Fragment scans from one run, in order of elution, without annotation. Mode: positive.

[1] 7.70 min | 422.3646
127.125	4
133.126	11
134.129	4
171.179	5
181.179	4
195.182	56
196.188	7
197.181	5
251.123	6
259.173	4
259.250	4
329.143	4
335.097	4
365.239	7
403.388	5
405.484	100
406.486	25
407.494	6

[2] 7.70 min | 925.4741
248.993	8
380.278	8
393.475	7
399.468	8
452.115	8
474.099	8
545.405	9
546.131	11
656.186	7
671.628	8
702.487	9
790.257	14
791.253	9
921.715	75
922.303	100
922.720	58
923.303	39
923.731	20

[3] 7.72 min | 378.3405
107.068	11
107.085	6
111.121	12
133.083	23
151.095	100
152.096	18
153.124	6
199.032	6
201.105	6
234.086	8
299.296	7
337.096	7
339.176	8
341.269	9
341.308	7
341.356	6
361.329	64
362.332	13

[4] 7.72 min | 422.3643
107.067	16
133.084	49
164.976	8
195.122	43
196.124	18
197.015	7
211.235	8
251.046	24
299.295	12
300.301	10
337.099	8
340.284	10
343.319	8
365.142	8
405.356	100
405.427	8
406.360	38
407.355	10

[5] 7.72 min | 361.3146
105.032	41
106.034	10
151.095	6
155.180	4
163.073	100
164.076	16
341.302	5

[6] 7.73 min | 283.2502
95.084	16
107.084	15
109.099	18
111.115	16
121.100	37
125.095	28
135.116	40
139.111	35
149.132	35
153.126	31
163.147	27
167.141	25
177.163	26
181.155	15
247.240	100
248.243	17
265.251	47
266.253	16

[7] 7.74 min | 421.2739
152.063	44
157.098	35
171.011	38
175.015	44
195.119	45
199.018	35
203.180	38
251.045	61
252.049	61
339.282	100
340.287	61
359.189	36
365.322	50
381.298	39
384.332	39
405.291	49
405.357	38
419.266	55

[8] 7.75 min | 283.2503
111.114	14
121.099	28
123.115	17
125.095	22
135.115	34
139.111	27
149.130	36
153.126	21
163.146	32
167.141	25
177.162	28
181.157	16
191.178	16
195.173	24
247.240	100
248.245	21
265.251	44
266.253	16

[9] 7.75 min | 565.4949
135.116	4
199.167	4
213.184	4
247.240	18
265.251	100
266.254	20
283.261	48
284.264	11
529.493	12
530.501	4
547.507	8

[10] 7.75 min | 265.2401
91.052	15
95.085	20
98.976	12
109.100	11
111.117	18
121.101	43
135.114	29
149.131	20
151.148	35
163.150	23
166.163	10
167.139	17
179.142	12
191.179	19
247.240	100
247.273	10
248.245	32
249.065	10

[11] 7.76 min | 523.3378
121.101	12
149.132	13
181.023	12
183.067	12
191.129	13
194.129	12
247.141	12
309.279	18
311.208	12
314.271	17
342.271	13
357.221	23
484.333	21
503.385	18
509.392	13
521.214	37
521.343	87
521.413	100

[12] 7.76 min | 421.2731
92.982	21
117.068	22
118.072	21
166.079	20
181.004	23
187.004	21
191.182	23
192.181	23
195.116	21
195.175	21
251.045	56
339.282	100
341.180	35
366.321	24
380.320	22
381.209	22
383.328	56
419.313	26

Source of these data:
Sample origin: Homo sapiens
Instrument: maXis
Material: skin swab
Study: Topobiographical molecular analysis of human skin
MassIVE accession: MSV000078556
